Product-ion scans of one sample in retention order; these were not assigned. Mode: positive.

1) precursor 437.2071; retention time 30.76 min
BEGIN PEAKS
123.0807 (17)
169.0484 (17)
200.0478 (21)
259.0960 (31)
264.2592 (16)
266.2747 (16)
271.1204 (17)
283.2039 (27)
288.9878 (18)
303.1213 (100)
304.1282 (27)
311.2541 (21)
321.1597 (18)
332.1365 (17)
373.1533 (23)
385.2551 (17)
422.0942 (23)
435.2286 (19)
END PEAKS

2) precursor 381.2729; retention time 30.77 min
BEGIN PEAKS
52.9680 (4)
61.0276 (4)
99.0465 (5)
116.0682 (4)
116.9867 (4)
119.0829 (3)
119.9752 (4)
142.9487 (4)
171.0629 (100)
171.1434 (4)
172.0707 (10)
172.9715 (4)
173.0778 (36)
174.0789 (4)
197.0643 (4)
241.1943 (4)
276.0926 (4)
320.2518 (4)
363.2465 (6)
END PEAKS

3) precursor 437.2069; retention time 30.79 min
BEGIN PEAKS
107.0141 (11)
135.0805 (11)
158.0660 (11)
169.0148 (10)
169.0502 (22)
184.0710 (18)
184.9703 (9)
190.1626 (9)
201.0840 (10)
207.0994 (9)
303.1213 (100)
304.1214 (22)
305.1212 (18)
321.1668 (14)
374.7449 (10)
388.3558 (10)
394.2786 (10)
419.2439 (12)
END PEAKS

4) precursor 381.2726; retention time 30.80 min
BEGIN PEAKS
106.0885 (5)
106.8886 (7)
112.9917 (6)
117.0684 (5)
168.8571 (6)
171.0638 (100)
172.0650 (19)
173.0776 (21)
244.0650 (5)
247.9722 (5)
273.0914 (5)
277.2070 (5)
319.2244 (5)
321.2404 (5)
328.1917 (6)
340.1078 (6)
364.2473 (6)
END PEAKS

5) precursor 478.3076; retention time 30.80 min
BEGIN PEAKS
93.0693 (9)
99.0860 (8)
101.0569 (8)
106.0742 (7)
107.0819 (9)
109.1037 (9)
120.0906 (8)
124.0177 (9)
125.0938 (8)
126.0875 (9)
128.1137 (8)
133.1030 (10)
135.1203 (17)
143.0034 (8)
151.1497 (13)
155.0086 (7)
161.1339 (9)
163.1468 (11)
173.0175 (8)
177.0904 (8)
207.1767 (9)
240.1395 (9)
245.2218 (9)
256.2457 (12)
263.2335 (20)
264.2404 (8)
284.2588 (10)
298.9752 (9)
306.2766 (23)
308.3027 (12)
337.2731 (100)
338.2775 (30)
339.2860 (24)
340.2863 (13)
438.1992 (9)
476.3138 (8)
END PEAKS

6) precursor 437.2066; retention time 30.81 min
BEGIN PEAKS
122.1210 (9)
128.0714 (8)
135.0782 (14)
159.0749 (8)
169.0416 (7)
171.0056 (8)
199.0957 (7)
215.9468 (7)
241.2221 (8)
243.1119 (6)
259.0920 (18)
259.1660 (7)
265.2503 (7)
270.2275 (7)
282.0341 (8)
300.0934 (9)
303.1198 (100)
304.1253 (35)
349.2094 (10)
377.1812 (7)
378.2005 (6)
397.0627 (10)
419.1951 (7)
END PEAKS

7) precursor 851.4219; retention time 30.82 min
BEGIN PEAKS
437.1930 (100)
438.1967 (29)
439.2000 (11)
END PEAKS

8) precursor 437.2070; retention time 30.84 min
BEGIN PEAKS
107.0100 (7)
111.1187 (8)
139.1240 (11)
155.0115 (8)
157.0653 (9)
159.0750 (9)
164.1142 (9)
169.0468 (5)
177.1063 (10)
184.0780 (6)
184.8866 (7)
187.0256 (10)
199.0818 (7)
204.0693 (8)
229.0853 (15)
231.0984 (8)
233.1757 (7)
243.1022 (11)
255.0982 (9)
259.0937 (10)
260.0950 (8)
264.2670 (12)
281.0135 (9)
285.0707 (8)
303.1206 (100)
304.1222 (22)
305.1325 (12)
306.9097 (7)
337.1414 (16)
342.2415 (8)
354.8645 (7)
378.1821 (7)
379.1918 (8)
435.2576 (7)
END PEAKS

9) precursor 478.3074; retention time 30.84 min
BEGIN PEAKS
93.0730 (8)
95.0847 (17)
96.0891 (7)
98.9832 (9)
105.0692 (10)
109.1042 (14)
111.1166 (7)
121.1015 (7)
123.1216 (12)
125.1004 (8)
133.1007 (12)
135.1182 (17)
137.0946 (8)
149.1372 (7)
151.1522 (12)
155.0119 (13)
161.1277 (8)
163.1199 (7)
163.1427 (7)
173.0215 (23)
175.1144 (7)
184.0750 (7)
198.0480 (7)
199.1435 (7)
203.0907 (7)
203.1785 (7)
207.1710 (7)
216.0680 (9)
262.0578 (7)
263.2379 (31)
306.2751 (12)
329.0676 (9)
337.2731 (100)
338.2778 (27)
339.2827 (15)
341.8517 (10)
END PEAKS

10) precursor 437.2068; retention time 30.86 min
BEGIN PEAKS
119.0884 (12)
133.0984 (11)
151.0373 (13)
159.0825 (14)
169.0433 (10)
179.0378 (14)
211.1013 (12)
229.0789 (13)
237.0533 (10)
243.1011 (9)
259.0933 (10)
260.0887 (11)
264.2662 (21)
271.9822 (14)
288.1403 (10)
290.9041 (11)
298.0857 (10)
303.1192 (100)
304.1223 (31)
305.1243 (10)
330.2264 (12)
366.1662 (11)
386.9781 (11)
435.2369 (9)
END PEAKS

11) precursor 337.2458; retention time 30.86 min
BEGIN PEAKS
127.0395 (100)
129.0529 (66)
148.9701 (14)
168.0147 (10)
177.9779 (16)
205.1187 (14)
334.1506 (14)
END PEAKS

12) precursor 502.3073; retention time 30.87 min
BEGIN PEAKS
91.0548 (9)
98.1129 (8)
98.9859 (11)
105.0725 (12)
120.9677 (15)
129.0584 (11)
133.1022 (17)
135.1144 (10)
145.1004 (10)
145.9980 (18)
149.1390 (11)
155.0834 (10)
163.1478 (8)
164.0098 (10)
173.1302 (17)
175.1497 (10)
186.1322 (7)
195.0037 (20)
199.1485 (12)
203.1821 (24)
215.1822 (7)
216.0631 (13)
287.2341 (8)
330.2795 (21)
337.2707 (36)
338.2786 (11)
339.2841 (8)
360.2517 (8)
361.2726 (40)
362.2716 (14)
363.2790 (8)
437.1906 (41)
438.1882 (10)
439.2238 (11)
457.2333 (100)
458.2332 (31)
END PEAKS

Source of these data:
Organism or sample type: Homo sapiens
MS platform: maXis
Method: maXis instrument, HPLC
Material: sputum
Clinical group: cystic fibrosis
Study: CF sputum HPLC CF v non-CF maxis
